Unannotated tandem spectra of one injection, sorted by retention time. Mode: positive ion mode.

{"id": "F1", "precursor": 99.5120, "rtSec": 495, "mz_values": [97.0092,88.0033,78.9988,98.0061,88.9999,92.9479,76.9324,92.9332], "intensity_values": [100,64,20,18,13,4,4,3]}

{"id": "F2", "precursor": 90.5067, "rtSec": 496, "mz_values": [88.0036,79.0010,79.4964,77.9333], "intensity_values": [100,46,20,13]}

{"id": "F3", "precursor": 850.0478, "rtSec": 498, "mz_values": [807.9960,227.9211,245.9352,809.0125,250.9164,111.9743,215.1474,208.9086,460.9308,388.9608,117.0883,676.9808,267.1227,810.0065,582.2652,669.9550,80.0239,292.2195,675.9352,256.9518,111.0854,426.3229], "intensity_values": [100,15,15,15,14,14,13,13,13,12,11,11,10,10,10,10,10,10,10,9,9,9]}

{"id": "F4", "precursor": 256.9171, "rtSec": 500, "mz_values": [233.9009,235.9030,113.1356,117.9595,235.8772,95.0852,195.0985,137.1028,115.9623,236.8837,239.0787,217.9979,195.8812,202.8722], "intensity_values": [100,67,51,51,50,38,35,34,31,31,28,27,24,14]}

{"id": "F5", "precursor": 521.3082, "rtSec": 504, "mz_values": [521.3099,225.0528,226.0396,358.8147,228.0986,174.9876,369.7077,135.0759,342.7672,347.1721,189.9739,296.0909,238.8806,366.1391,105.0296,153.0498,167.0583,447.4146,140.0493,149.9971,307.0516,148.1190], "intensity_values": [100,14,14,11,11,10,10,9,9,9,9,8,8,8,8,8,8,8,7,7,7,6]}

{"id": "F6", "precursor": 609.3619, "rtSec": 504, "mz_values": [609.3611,355.0675,267.0000,281.0497,285.0139,299.0634,286.0054,87.0426,419.0003,300.0638,402.9605,239.0937,240.0879,149.0401,356.0697,301.0597,287.0097,337.1042,459.3875,357.0709,344.0648,486.9866], "intensity_values": [100,65,26,24,16,16,15,15,14,13,13,12,12,11,11,10,9,9,9,8,8,8]}

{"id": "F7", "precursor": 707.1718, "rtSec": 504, "mz_values": [707.1680,223.0630,445.1402,357.0686,365.1404,267.0135,209.0842,372.0901,190.9073,97.1019,447.1208,227.0421,284.8088,366.1377,192.9979,85.0664,498.7534,508.6740,299.0609,82.0765,162.8118,268.9849], "intensity_values": [100,13,13,12,12,9,8,8,7,7,7,7,7,7,6,6,6,6,6,5,5,5]}

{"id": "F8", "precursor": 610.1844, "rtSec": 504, "mz_values": [355.0714,239.0983,285.0085,404.9597,299.0630,419.0016,357.0755,227.0242,267.0036,149.0451,359.0310,356.0707,225.0428,610.1838,403.2061,299.0368,138.1324,291.2093,151.0049,167.0588,402.9699,401.9836], "intensity_values": [100,36,32,28,27,26,22,19,19,18,18,18,17,17,15,14,12,12,11,11,11,11]}

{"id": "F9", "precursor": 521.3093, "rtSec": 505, "mz_values": [521.3122,390.0884,276.8773,162.9090,155.0301,349.1574,437.7581,99.1178,116.0739,449.1244,393.3094,409.1922,193.0397,199.9795,141.0509,111.0048,145.1018,193.8553,243.1197,227.0204,268.2616,243.8797], "intensity_values": [100,14,12,12,11,11,11,10,10,10,10,10,9,9,9,9,9,9,9,8,8,8]}

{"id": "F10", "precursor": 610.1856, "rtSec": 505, "mz_values": [355.0706,240.0939,299.0597,356.0700,326.9791,239.0894,266.9966,357.0699,300.0643,147.0604,445.2068,285.0106,281.0483,346.9862,489.0459,225.0440,166.0812,262.8795,384.9738,250.9675,480.3235,273.1309], "intensity_values": [100,35,32,27,25,24,23,23,21,20,20,19,18,18,18,18,17,17,16,15,15,15]}

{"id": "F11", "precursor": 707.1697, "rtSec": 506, "mz_values": [707.1689,365.1363,371.1006,301.0598,355.0711,357.0707,367.1469,225.0438,248.9852,297.0894,361.0277,223.0704,149.0536,300.0648,191.0061,373.0992,338.0995,237.1508,541.2698,113.0577,299.0676,299.8885], "intensity_values": [100,11,10,7,6,5,4,4,4,4,4,4,4,3,3,3,3,3,3,2,2,2]}

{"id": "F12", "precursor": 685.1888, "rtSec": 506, "mz_values": [299.0646,355.0699,371.1044,429.0883,267.0009,359.0307,285.0115,225.0416,223.0647,91.0576,149.0463,430.0898,268.9798,360.0362,207.0355,373.0966,227.0432,283.0340,287.0103,297.0816,356.0736,226.0474], "intensity_values": [100,91,84,72,63,63,61,61,51,49,39,38,37,32,27,25,24,21,19,19,19,17]}

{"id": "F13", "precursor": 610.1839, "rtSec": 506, "mz_values": [355.0701,167.0578,225.0424,239.0952,268.9816,285.0103,286.0143,371.1041,266.9994,299.0602,117.0930,250.9764,376.3777,281.0514,140.0674,489.0407,525.8018,204.0902,400.9841,198.0878,490.0550,240.0976], "intensity_values": [100,29,24,23,21,19,18,18,17,17,16,15,13,12,12,12,12,11,11,10,10,10]}

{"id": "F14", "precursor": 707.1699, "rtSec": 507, "mz_values": [707.1712,365.1404,287.0075,297.0897,300.0676,225.0423,359.0333,227.0430,430.0885,417.0301,355.0737,372.1150,356.0670,702.1782,285.0073,448.1394,190.9031,223.0556,251.1691,224.0663,302.0651,223.0918], "intensity_values": [100,10,8,8,7,7,6,6,5,5,5,5,5,5,4,4,4,4,4,4,4,4]}

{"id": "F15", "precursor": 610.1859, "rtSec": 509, "mz_values": [355.0706,239.0967,149.0451,299.0642,221.0861,167.0526,356.0717,357.0685,285.0033,266.9975,373.0766,419.9948,415.0402,240.0984,269.9700,283.0302,371.1161,376.7340,91.0546,147.1206,210.9913,264.2753], "intensity_values": [100,48,41,37,28,24,22,22,21,20,20,20,18,16,15,15,15,15,14,14,13,13]}

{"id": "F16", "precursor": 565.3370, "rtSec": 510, "mz_values": [565.3380,282.2844,310.3235,283.2810,309.3220,216.0609,337.1009,119.0824,158.0249,179.0326,265.2639,243.1199,99.0470,282.8110,234.1221,299.3040,419.1299,229.0033,111.0402,311.3018,327.3410,109.0961], "intensity_values": [100,37,17,14,12,11,11,8,8,8,8,8,7,7,7,7,7,7,7,7,7,6]}

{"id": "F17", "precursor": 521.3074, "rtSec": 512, "mz_values": [521.3057,190.9025,337.1132,416.3089,133.0998,459.9907,83.0901,225.0356,270.7902,224.1015,266.0190,292.1646,395.1596,400.7622,170.0562,243.8781,259.0950,422.3977,229.0998,475.8828,480.3125,420.2451], "intensity_values": [100,14,14,9,9,9,9,8,8,7,7,7,7,6,6,6,6,6,6,6,5,5]}

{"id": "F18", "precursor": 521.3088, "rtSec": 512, "mz_values": [521.3074,121.0187,194.9911,123.0814,409.1605,99.0794,312.8902,519.5112,375.8434,519.2647,93.0704,188.9054,189.0251,271.0613,418.7005,177.0398,210.0290,351.9410,350.9982,364.0315,182.1369,254.0107], "intensity_values": [100,11,9,9,8,8,7,7,7,7,6,6,6,6,6,6,6,6,6,6,6,6]}

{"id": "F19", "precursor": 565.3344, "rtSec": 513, "mz_values": [565.3391,282.2809,310.3083,327.3354,519.3312,542.3942,250.1834,311.3112,379.1610,95.0117,190.9027,381.7840,205.1272,270.8578,331.1376,110.0704,311.2759,382.2438,397.2105,328.3422,344.9790,308.1581], "intensity_values": [100,28,20,12,9,8,8,8,8,7,7,7,6,6,6,6,6,6,6,5,5,5]}

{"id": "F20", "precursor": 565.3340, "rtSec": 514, "mz_values": [565.3337,282.2808,310.3117,299.3086,251.1244,111.0416,563.3948,199.0584,311.3112,300.3171,453.2244,123.0314,227.0837,230.9363,184.8948,337.1130,228.0972,386.9952,519.3061,284.2912,335.1577,214.0770], "intensity_values": [100,18,13,11,10,10,9,9,8,8,7,7,7,6,6,6,6,6,6,6,6,5]}

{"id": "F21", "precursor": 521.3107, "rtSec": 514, "mz_values": [521.3088,109.1051,190.9040,519.3320,193.0791,374.0864,129.0905,211.0943,113.0596,479.2736,397.0377,458.7824,249.1524,149.0524,157.0977,81.1014,160.0058,261.8925,191.9050,151.1552,341.9754,338.1154], "intensity_values": [100,15,15,13,11,9,8,8,8,6,6,6,6,6,6,5,5,5,5,5,5,5]}

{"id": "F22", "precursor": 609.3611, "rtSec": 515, "mz_values": [609.3639,355.0700,266.9976,299.0603,268.9769,167.0545,117.0904,112.1208,497.2458,147.0666,240.0984,207.7720,133.0983,254.7881,282.0618,287.1087,285.0098,430.3073,91.0566,321.1330,169.0476,390.7442], "intensity_values": [100,33,15,14,14,10,9,8,8,7,7,7,7,7,7,7,7,7,7,6,6,6]}

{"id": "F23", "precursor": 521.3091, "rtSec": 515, "mz_values": [521.3120,425.2615,115.0736,97.1001,198.0553,226.0390,497.8431,83.0207,363.1722,417.0318,116.9986,178.9077,480.9972,171.0155,211.0960,128.8997,167.0300,186.9273,147.9637,184.0355,437.7275,133.9697], "intensity_values": [100,9,9,8,8,7,7,7,6,6,6,6,6,6,5,5,5,5,5,5,5,5]}

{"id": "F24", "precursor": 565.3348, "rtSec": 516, "mz_values": [565.3408,310.3115,282.2752,327.3358,299.2990,283.2950,280.2643,281.0266,111.0800,84.9383,314.9506,315.1432,483.2273,141.0929,157.0171,241.0783,225.1178,202.1624,239.1219,276.7106,328.3433,356.4368], "intensity_values": [100,40,19,14,9,7,6,6,6,5,5,5,5,5,5,5,5,4,4,4,4,4]}

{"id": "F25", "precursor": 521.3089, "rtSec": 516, "mz_values": [521.3095,115.0772,212.8979,225.0481,376.7475,458.7049,369.3477,476.4020,111.1146,209.0136,209.0566,223.0658,167.0067,281.0562,337.1259,248.7905,434.6832,171.9526,199.1796,360.0240,433.2843,416.0364], "intensity_values": [100,11,10,9,9,8,8,7,7,7,7,7,6,6,6,5,5,5,5,5,5,5]}

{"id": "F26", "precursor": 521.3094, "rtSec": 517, "mz_values": [521.3099,235.0971,95.0493,202.8740,292.9864,299.0503,384.8185,135.9727,218.9695,219.1017,297.7969,223.0621,109.0987,137.0053,209.0191,227.0269,251.9103,404.7461,432.9421,149.0903,285.2466,140.0406], "intensity_values": [100,11,10,10,10,10,10,10,10,10,10,9,9,9,9,9,9,9,8,8,8,8]}

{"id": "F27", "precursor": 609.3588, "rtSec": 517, "mz_values": [609.3664,285.0084,108.0851,149.0468,355.0630,356.0713,239.0943,359.1704,382.7545,295.1189,133.9900,221.0843,268.9820,359.0117,147.0703,328.9617,79.0623,141.0930,165.0834,111.0405,125.0388,198.0047], "intensity_values": [100,30,15,14,13,13,13,12,10,10,9,8,8,8,8,8,7,7,7,7,7,7]}

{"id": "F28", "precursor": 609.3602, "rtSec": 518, "mz_values": [609.3609,355.0715,239.0939,117.0917,299.0618,505.3351,115.0728,371.1187,356.0638,285.0128,195.1574,180.9571,497.1996,149.0748,108.0873,357.0647,227.0496,349.9670,538.0983,252.9912,81.0269,118.0954], "intensity_values": [100,37,15,13,11,10,10,9,9,8,7,7,7,7,6,6,6,6,6,6,6,6]}

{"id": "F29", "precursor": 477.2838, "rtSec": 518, "mz_values": [477.2807,171.0604,113.0611,111.1184,305.7994,337.1079,454.0432,177.1298,299.0700,338.0851,398.4755,475.0623,160.9019,261.1062,421.2492,109.0979,123.0437,226.0512,105.0670,147.1195,370.7725,291.1049], "intensity_values": [100,19,17,15,15,14,14,13,11,11,9,9,9,9,9,9,9,9,8,8,8,8]}

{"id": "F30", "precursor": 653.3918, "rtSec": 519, "mz_values": [653.3872,337.1019,338.1096,315.1463,282.2821,98.0593,117.0901,190.8993,313.8389,416.3152,443.2344,116.9046,122.1027,133.9730,171.0559,157.1225,267.2373,284.3024,161.0918,273.1257,297.1404,231.0904], "intensity_values": [100,73,28,9,8,6,6,6,6,6,6,6,6,6,5,5,5,5,5,5,5,5]}

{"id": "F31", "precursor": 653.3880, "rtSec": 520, "mz_values": [653.3900,337.1054,651.6937,355.0713,190.0212,175.1349,573.3995,181.0862,338.1025,337.0221,398.2858,302.2121,247.8284,315.1523,236.9788,534.2560,160.9085,561.4954,183.0640,375.1649,397.2722,115.0730], "intensity_values": [100,55,8,8,8,7,7,7,7,6,6,6,6,6,6,5,5,5,5,5,5,5]}

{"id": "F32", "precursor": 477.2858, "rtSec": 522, "mz_values": [477.2842,309.1063,153.0720,365.1644,475.4405,421.2273,125.0187,475.3492,320.7818,310.0991,363.1776,383.1902,439.3891,251.0499,253.0456,395.7736,177.0082,325.1258,375.7773,395.3517,254.9049,327.1115], "intensity_values": [100,48,31,31,28,24,20,19,18,16,15,15,15,14,13,12,12,12,11,11,10,10]}

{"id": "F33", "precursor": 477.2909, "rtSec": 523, "mz_values": [477.2856,365.1696,422.3216,267.1114,309.1059,197.0751,243.0889,253.0410,429.7284,338.0918,330.9149,366.1524,171.0078,421.1872,148.1253,281.1792,310.9689,225.1192,366.1794,475.3394,115.9638,475.3162], "intensity_values": [100,69,22,21,19,19,17,16,16,14,13,13,12,12,11,11,10,10,10,9,9,9]}

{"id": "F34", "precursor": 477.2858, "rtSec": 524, "mz_values": [477.2878,365.1625,363.1655,309.1210,221.0954,91.0556,84.9396,189.0014,363.0404,321.0633,179.1113,126.0901,381.1444,111.0030,131.0046,152.9938,209.0727,366.3155,231.2504,310.1030,333.7607,327.1259], "intensity_values": [100,44,31,22,21,20,19,18,16,15,15,15,15,14,14,12,12,12,12,12,12,11]}

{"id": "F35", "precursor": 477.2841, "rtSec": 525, "mz_values": [477.2874,365.1708,140.0697,251.0545,221.1195,91.0351,309.0982,115.9622,121.1000,152.0402,153.0661,243.0835,360.7753,365.7459,461.3200,230.8849,337.1149,309.1534,105.0338,186.9985,249.1876,252.0403], "intensity_values": [100,53,31,23,22,22,21,21,20,19,18,18,17,16,16,16,16,15,15,15,14,14]}

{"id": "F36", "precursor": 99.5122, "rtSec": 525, "mz_values": [88.0041,97.0094,98.0065,89.0020,78.9977,79.9964,93.0014,80.9406,97.0973,75.9453], "intensity_values": [100,98,31,18,17,8,8,4,4,4]}

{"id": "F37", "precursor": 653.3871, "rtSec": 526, "mz_values": [653.3865,337.1048,338.1090,291.2204,284.9986,341.3328,168.0368,438.2864,307.1622,259.1036,223.2072,306.2964,339.1161,337.0599,441.7427,651.4886,82.0737,581.3090,144.8637,157.1127,281.2948,347.8847], "intensity_values": [100,77,34,12,7,6,6,6,6,6,5,5,5,5,5,5,5,5,5,5,5,5]}

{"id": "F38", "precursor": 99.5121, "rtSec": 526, "mz_values": [97.0092,88.0034,98.0012,89.0007,78.9985,92.9478,79.9972,84.9419], "intensity_values": [100,29,26,15,11,6,5,2]}

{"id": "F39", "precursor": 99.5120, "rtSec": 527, "mz_values": [97.0091,88.0039,98.0070,93.0014,88.9988,78.9986,83.9985,92.9501,91.0070,97.1100], "intensity_values": [100,70,19,7,5,5,5,4,4,4]}

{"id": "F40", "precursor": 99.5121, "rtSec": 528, "mz_values": [97.0101,88.0037,98.0061,89.0031,96.8958,97.9897,97.9661,79.9965,79.0004], "intensity_values": [100,59,16,10,5,5,5,4,4]}

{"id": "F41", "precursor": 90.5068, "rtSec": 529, "mz_values": [78.9967,88.0046,89.0020,84.9438,78.9338], "intensity_values": [100,57,50,47,46]}

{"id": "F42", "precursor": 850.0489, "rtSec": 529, "mz_values": [807.9962,675.9832,227.9258,809.0006,223.0662,299.0578,246.9294,186.1244,324.9890,225.0418,430.2070,243.1086,808.6771,371.1013,563.9646,108.0847,265.2546,285.0114,101.0846,389.2553,117.0903,286.0164], "intensity_values": [100,22,20,19,13,13,11,10,9,9,8,8,8,8,8,7,7,7,7,7,7,7]}

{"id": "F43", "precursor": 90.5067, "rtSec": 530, "mz_values": [88.0045,79.0022,89.0039,84.9467], "intensity_values": [100,30,15,8]}

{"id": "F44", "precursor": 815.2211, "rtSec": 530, "mz_values": [355.0708,239.0965,299.0626,285.0151,359.0296,300.0652,167.0542,149.0441,175.1334,240.0993,184.0807,641.9491,81.0329,302.0509,337.1091,380.2639,356.0729,117.0907,525.3474,438.2848,416.0418,563.4036], "intensity_values": [100,66,54,32,27,25,23,21,20,20,20,18,18,17,15,15,15,15,14,14,14,13]}

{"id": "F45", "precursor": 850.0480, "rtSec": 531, "mz_values": [807.9973,809.0034,223.0616,117.0910,281.0489,675.9805,225.0361,504.1274,285.0163,360.0306,445.1197,356.0758,99.0804,155.9828,245.9386,458.7988,215.1350,246.9173,313.1385,245.0075,221.0840,243.9421], "intensity_values": [100,32,22,16,15,15,14,13,12,12,10,10,10,9,9,9,9,9,9,8,8,8]}

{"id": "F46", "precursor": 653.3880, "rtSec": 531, "mz_values": [653.3879,337.1057,338.1072,137.1033,299.3072,340.1152,507.1476,349.1570,243.1213,227.1305,198.1339,222.0849,341.1668,357.9170,264.2646,119.9581,201.9851,243.0885,360.9933,419.2083,137.9783,170.0471], "intensity_values": [100,43,25,10,8,6,6,6,6,6,5,5,5,5,5,5,5,5,5,5,5,5]}

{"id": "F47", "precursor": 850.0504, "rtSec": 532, "mz_values": [807.9969,245.9358,809.0122,675.9791,209.0281,247.9339,185.9509,243.9385,246.9188,149.0452,266.9944,281.2446,412.7250,495.3496,121.0619,206.0450,431.0907,99.0798,266.9248,436.9319,301.1964,248.9170], "intensity_values": [100,27,16,13,12,11,8,8,8,8,8,8,8,8,8,8,8,7,7,7,7,7]}

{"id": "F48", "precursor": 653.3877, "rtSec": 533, "mz_values": [653.3882,337.1042,338.1123,81.0687,115.0770,111.0388,350.7968,84.0828,227.1241,171.0116,219.0065,229.0061,109.0779,123.0767,337.0510,591.3494,284.2933,425.7064,103.0729,190.8998,193.1181,225.1936], "intensity_values": [100,75,11,8,7,7,7,7,7,6,6,6,6,6,6,6,6,6,5,5,5,5]}

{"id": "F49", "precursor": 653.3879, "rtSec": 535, "mz_values": [653.3859,337.1108,338.1183,632.6295,190.9023,393.7971,266.3003,340.1213,342.1210,303.3005,337.1637,167.0271,336.8036,264.2722,162.0496,230.8730,386.9076,281.3107,337.0718,157.0479,271.1539,563.3767], "intensity_values": [100,12,11,9,7,7,6,6,6,6,6,5,5,5,5,5,5,5,5,5,5,5]}

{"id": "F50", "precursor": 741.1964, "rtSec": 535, "mz_values": [299.0656,415.0400,239.0944,267.0009,167.0546,300.0619,359.0276,429.0846,207.0327,225.0439,355.0699,281.0503,301.0638,326.9587,221.0831,250.9644,149.0489,503.1051,415.0075,168.0586,147.0634,282.0499], "intensity_values": [100,51,38,35,35,35,32,29,26,25,25,22,22,20,18,18,18,15,15,14,13,13]}

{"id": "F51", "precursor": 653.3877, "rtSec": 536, "mz_values": [653.3870,337.1054,338.1185,336.1255,151.1376,84.0883,430.7516,99.0424,498.0102,384.6991,81.0657,177.1142,552.3323,391.3794,632.6665,352.3075,612.8995,633.6525,227.1343,284.7847,535.6567,83.0461], "intensity_values": [100,34,15,6,5,5,5,5,5,5,5,4,4,4,4,4,4,4,4,4,4,4]}

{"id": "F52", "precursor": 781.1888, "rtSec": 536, "mz_values": [781.1865,694.0004,371.1134,357.0573,223.0634,736.0378,299.0601,355.0698,449.1257,282.0594,458.7247,124.0873,372.1093,356.0679,431.0879,374.0873,243.0065,297.0826,373.1022,385.7717,393.3358,210.0210], "intensity_values": [100,27,26,20,19,17,15,14,14,13,12,11,11,10,10,9,9,9,9,9,9,9]}

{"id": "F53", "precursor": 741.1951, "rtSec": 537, "mz_values": [299.0637,359.0290,300.0654,415.0414,239.0936,149.0453,167.0564,429.0941,281.0532,225.0419,355.0682,221.0842,430.0844,301.0579,504.1131,266.9991,503.1100,360.0309,285.0125,356.0694,416.0439,207.0367], "intensity_values": [100,40,29,29,27,25,24,23,22,18,17,14,14,14,14,13,12,9,9,8,8,7]}

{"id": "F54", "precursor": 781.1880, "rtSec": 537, "mz_values": [781.1890,225.0440,693.9888,297.0799,372.0992,374.0976,341.0213,299.0667,265.0199,267.9999,373.1048,225.9275,227.0360,355.0745,445.1185,97.0634,147.0629,149.0679,347.2164,430.0964,694.9940,155.1094], "intensity_values": [100,23,16,15,15,13,13,11,11,10,9,9,9,9,9,9,9,9,8,8,8,7]}

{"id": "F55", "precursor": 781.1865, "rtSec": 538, "mz_values": [694.0002,781.1895,355.0712,373.1011,371.0989,299.0667,447.1295,448.1113,283.0546,445.1143,207.0344,300.0608,361.0313,83.0866,415.7175,201.0421,174.9958,252.9719,301.0586,431.1210,268.9951,383.1465], "intensity_values": [100,88,59,47,34,27,27,27,24,24,24,21,20,20,20,18,18,18,18,18,17,17]}

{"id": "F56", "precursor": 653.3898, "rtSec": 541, "mz_values": [653.3900,337.1036,338.1107,184.0705,123.0405,257.1447,633.6355,176.0039,632.6512,247.2474,423.1800,156.0293,339.1115,227.0213,213.9707,605.9811,181.0546,461.9491,492.5122,123.1188,342.9466,440.2789], "intensity_values": [100,50,13,10,9,9,8,7,7,7,6,6,6,6,5,5,5,5,5,5,5,5]}

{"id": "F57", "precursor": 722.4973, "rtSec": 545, "mz_values": [495.2688,664.4538,663.4554,439.2021,327.0803,551.3271,607.3981,251.0469,383.1349,665.4511,608.3884,440.2119,610.4037,328.0805,685.4342,80.9465,96.0507,384.1469,177.0231,186.0815,249.1145,97.0661], "intensity_values": [100,99,96,77,55,54,53,42,38,33,32,29,25,22,17,16,16,16,15,15,15,14]}

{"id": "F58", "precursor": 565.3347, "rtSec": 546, "mz_values": [565.3387,310.3105,309.3224,299.3098,184.0685,365.1403,337.1046,282.2821,227.1013,562.4155,311.3061,327.3308,137.1140,123.0789,281.2998,283.2808,301.8696,165.0522,201.1350,132.0838,141.0580,337.0770], "intensity_values": [100,18,11,11,9,9,9,9,7,7,6,6,6,5,5,5,4,4,4,4,4,4]}

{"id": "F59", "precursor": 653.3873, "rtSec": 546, "mz_values": [653.3880,337.1054,338.1028,632.6340,337.0685,633.6252,563.3727,650.6353,403.1937,83.0844,200.0643,209.1135,137.1045,163.1402,419.1974,257.9018,284.2987,651.6907,227.1286,287.1295,97.0654,99.0853], "intensity_values": [100,71,15,9,7,6,5,5,5,5,5,5,4,4,4,4,4,4,4,4,4,4]}

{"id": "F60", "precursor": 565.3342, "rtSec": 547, "mz_values": [565.3359,310.3166,309.3260,299.3092,337.1107,282.2767,124.0882,283.2832,563.1833,268.0910,563.3368,299.8841,499.7310,156.0390,365.1357,213.0233,251.1248,281.2909,101.0720,484.6970,547.5076,97.0529], "intensity_values": [100,14,9,9,6,5,5,5,5,5,4,4,4,4,4,3,3,3,3,3,3,3]}

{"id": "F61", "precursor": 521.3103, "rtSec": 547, "mz_values": [521.3077,299.0687,243.1220,188.9082,192.0074,165.1561,208.0278,260.8396,199.0290,112.9911,289.0432,140.0366,250.9677,97.1039,168.0404,209.0770,225.0459,161.0014,184.9449,211.1071,246.9743,282.0508], "intensity_values": [100,14,7,7,7,6,6,6,5,5,5,5,5,5,5,5,5,5,5,5,4,4]}

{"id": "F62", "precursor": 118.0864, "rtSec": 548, "mz_values": [118.0878,76.9334,94.9468,104.9381,77.9347,88.0020,99.0236,115.9625], "intensity_values": [100,22,17,9,8,6,6,5]}

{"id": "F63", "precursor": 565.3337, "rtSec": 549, "mz_values": [565.3339,310.3141,299.3126,281.2939,282.2763,309.3405,227.0939,199.0554,179.1112,207.1039,403.2128,306.1116,327.3426,345.1601,327.2035,338.1184,119.0834,184.1059,351.2436,563.5495,105.0284,206.8497], "intensity_values": [100,26,22,14,9,6,6,6,6,6,5,5,5,5,4,4,4,4,4,4,4,4]}

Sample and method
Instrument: maXis
Run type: pooled QC
Dataset: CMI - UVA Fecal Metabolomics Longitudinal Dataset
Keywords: CMI, GNPS, Fecal, Metabolomics
Repository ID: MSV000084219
